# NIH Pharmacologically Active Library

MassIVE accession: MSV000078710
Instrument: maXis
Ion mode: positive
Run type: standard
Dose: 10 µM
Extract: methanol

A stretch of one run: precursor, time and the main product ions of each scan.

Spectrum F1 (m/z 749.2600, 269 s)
{"mz": [209.0389,210.0429,224.0771,256.9790,257.0439,258.0468,261.0406,357.1353,359.1373,399.0625], "rel_int": [0.09,0.16,0.09,0.09,1.00,0.31,0.09,0.15,0.08,0.08]}

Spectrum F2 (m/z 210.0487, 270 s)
{"mz": [104.0559,121.0967,134.0183,165.0702,166.0721,176.0626,178.0773,207.0179,207.1755,208.0338], "rel_int": [0.17,0.17,0.19,1.00,0.33,0.18,0.51,0.17,0.22,0.87]}

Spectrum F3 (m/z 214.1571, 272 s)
{"mz": [128.0629,136.1466,155.9332,156.0878,158.0920,160.1392,171.0974,179.0727,189.0819,214.1585], "rel_int": [0.57,0.48,0.59,0.87,0.60,0.63,1.00,0.46,0.46,0.67]}

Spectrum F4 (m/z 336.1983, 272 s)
{"mz": [128.0476,129.0695,146.0602,150.1238,152.1404,156.0413,173.0688,225.0643,278.1443,301.2185], "rel_int": [0.87,0.30,1.00,0.28,0.73,0.28,0.28,0.58,0.26,0.27]}

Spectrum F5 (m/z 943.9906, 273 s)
{"mz": [133.9814,136.0792,171.0643,212.9884,247.1206,283.1247,501.8408,507.5059,553.1149,943.9946], "rel_int": [0.63,0.26,0.31,0.37,0.31,0.28,0.26,0.35,0.26,1.00]}

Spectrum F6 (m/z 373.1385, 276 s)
{"mz": [178.0795,199.0477,209.0377,210.0509,224.0608,241.0089,242.0173,256.8736,257.0422,332.9430], "rel_int": [0.50,0.47,0.54,0.80,0.34,0.38,0.39,0.32,1.00,0.32]}

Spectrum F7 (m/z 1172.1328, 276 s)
{"mz": [103.1099,216.1136,250.1302,251.1243,252.1222,265.1406,697.4084,871.9078,943.9743,944.0496], "rel_int": [0.08,0.10,0.09,1.00,0.09,0.08,0.08,0.11,0.12,0.08]}

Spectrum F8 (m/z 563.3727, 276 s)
{"mz": [224.9154,232.9403,267.0757,288.8973,291.1310,331.2202,337.1034,388.2110,560.5778,563.3766], "rel_int": [0.08,0.07,0.07,0.08,0.07,0.08,0.07,0.07,0.09,1.00]}

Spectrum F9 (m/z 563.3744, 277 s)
{"mz": [56.0324,164.9117,338.1234,358.2133,398.0448,495.4090,521.4776,559.1973,560.8317,563.3735], "rel_int": [0.06,0.05,0.06,0.06,0.06,0.08,0.06,0.07,0.07,1.00]}

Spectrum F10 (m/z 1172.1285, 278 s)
{"mz": [132.9855,147.9914,165.8768,168.1996,246.0701,249.0796,251.1236,252.1329,903.1128,943.9874], "rel_int": [0.10,0.08,0.08,0.10,0.09,0.09,1.00,0.11,0.09,0.12]}

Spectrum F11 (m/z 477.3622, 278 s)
{"mz": [194.8950,205.1830,229.8458,238.1298,249.1393,250.1774,251.1226,251.1827,266.1529,354.9247], "rel_int": [0.08,0.08,0.08,0.08,0.11,1.00,0.29,0.17,0.11,0.08]}

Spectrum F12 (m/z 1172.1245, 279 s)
{"mz": [162.8098,237.1234,250.1788,251.1224,359.0991,495.7900,580.6545,595.8314,670.7811,831.2406], "rel_int": [0.17,0.16,0.22,1.00,0.17,0.16,0.18,0.16,0.18,0.22]}

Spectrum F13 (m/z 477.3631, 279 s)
{"mz": [196.1195,219.0875,229.1101,249.0639,249.1801,250.1758,251.1824,266.1492,295.1519,475.3094], "rel_int": [0.17,0.22,0.19,0.27,0.24,1.00,0.54,0.30,0.18,0.17]}

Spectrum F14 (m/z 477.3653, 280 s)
{"mz": [144.0758,238.9261,250.0860,250.1760,251.1808,252.1841,288.1602,306.1121,350.8831,442.8194], "rel_int": [0.11,0.10,0.10,1.00,0.18,0.12,0.12,0.12,0.11,0.11]}

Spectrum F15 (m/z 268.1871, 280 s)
{"mz": [152.0210,157.0884,165.0576,170.0998,171.1059,183.0908,184.0994,196.1029,197.1106,198.1228], "rel_int": [0.49,0.51,0.54,0.57,0.65,0.58,0.68,0.50,1.00,0.57]}

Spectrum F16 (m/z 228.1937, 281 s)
{"mz": [74.0646,75.9886,95.0874,143.0821,150.0933,156.0817,170.1011,171.1035,172.1088,184.1096], "rel_int": [0.08,0.08,0.15,0.09,0.09,0.18,0.17,1.00,0.31,0.18]}

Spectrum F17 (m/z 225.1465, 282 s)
{"mz": [129.0738,149.0952,162.9516,168.0790,170.0979,171.1049,177.0921,195.0971,210.1254,225.1488], "rel_int": [0.25,0.61,0.23,0.32,0.29,1.00,0.34,0.53,0.35,0.32]}

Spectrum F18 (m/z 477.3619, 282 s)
{"mz": [111.0693,113.0266,182.1993,227.0273,249.1520,250.1781,251.1790,260.1761,450.2343,475.3075], "rel_int": [0.16,0.21,0.15,0.18,0.19,1.00,0.21,0.15,0.19,0.17]}

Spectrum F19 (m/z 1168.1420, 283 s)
{"mz": [247.1297,247.7464,248.1284,250.1783,251.1151,265.1371,670.2402,820.1968,914.6519,943.9831], "rel_int": [1.00,0.27,0.23,0.23,0.24,0.22,0.24,0.31,0.23,0.61]}

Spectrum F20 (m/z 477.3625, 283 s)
{"mz": [155.1461,227.1951,248.1507,250.1739,251.1207,251.1860,355.8779,388.9680,447.2616,475.3226], "rel_int": [0.19,0.21,0.15,1.00,0.19,0.29,0.15,0.17,0.17,0.19]}

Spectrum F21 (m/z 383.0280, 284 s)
{"mz": [118.0713,123.1159,125.0130,127.0108,128.0110,198.0197,211.0870,298.2308,345.1143,380.2637], "rel_int": [0.10,0.10,1.00,0.53,0.17,0.10,0.11,0.10,0.10,0.11]}

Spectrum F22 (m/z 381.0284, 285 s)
{"mz": [100.0746,125.0139,126.0160,126.0351,127.0142,155.0619,181.8019,216.1398,295.2033,322.2153], "rel_int": [0.16,1.00,0.28,0.15,0.52,0.14,0.15,0.15,0.15,0.15]}

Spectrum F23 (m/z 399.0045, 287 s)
{"mz": [125.0140,126.0173,127.0114,132.0853,167.9855,184.1118,249.1520,262.0125,291.9261,367.2009], "rel_int": [1.00,0.12,0.29,0.08,0.08,0.09,0.08,0.17,0.07,0.07]}

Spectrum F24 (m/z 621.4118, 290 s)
{"mz": [107.9658,252.9015,364.8590,405.8863,407.3914,462.4923,473.2899,545.2504,582.7239,621.4193], "rel_int": [0.16,0.15,0.18,0.18,0.17,0.18,0.25,0.17,0.17,1.00]}

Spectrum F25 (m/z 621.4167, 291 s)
{"mz": [143.8131,232.8642,253.3067,313.1833,329.0862,441.1079,551.4958,569.2819,592.4308,621.4135], "rel_int": [0.04,0.04,0.04,0.05,0.04,0.04,0.04,0.06,0.04,1.00]}

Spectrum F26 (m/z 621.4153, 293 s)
{"mz": [220.9238,308.9181,340.0145,393.4162,489.8119,516.3406,540.7003,563.3468,573.3778,621.4162], "rel_int": [0.02,0.02,0.02,0.02,0.02,0.02,0.02,0.02,0.02,1.00]}

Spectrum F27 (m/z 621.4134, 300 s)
{"mz": [273.1666,329.8956,344.8581,353.6699,388.7954,418.0255,430.9548,445.1974,619.4067,621.4210], "rel_int": [0.34,0.29,0.30,0.42,0.32,0.31,0.30,0.38,0.47,1.00]}

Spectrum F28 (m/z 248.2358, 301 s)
{"mz": [106.0817,107.0824,120.0781,130.9985,152.1142,156.9786,160.9915,163.1274,171.0876,185.1313], "rel_int": [0.73,0.98,0.98,0.90,0.94,0.77,0.75,0.73,0.73,1.00]}

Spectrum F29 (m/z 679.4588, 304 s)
{"mz": [128.9538,288.9137,307.0700,338.9288,373.1205,493.8061,515.6168,531.8227,677.3951,679.4557], "rel_int": [0.11,0.10,0.10,0.11,0.10,0.10,0.11,0.10,0.10,1.00]}

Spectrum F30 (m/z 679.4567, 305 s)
{"mz": [255.1570,257.7739,278.1978,302.9271,357.2422,371.9915,398.1324,500.9935,603.3323,679.4606], "rel_int": [0.05,0.05,0.05,0.04,0.04,0.04,0.05,0.04,0.05,1.00]}
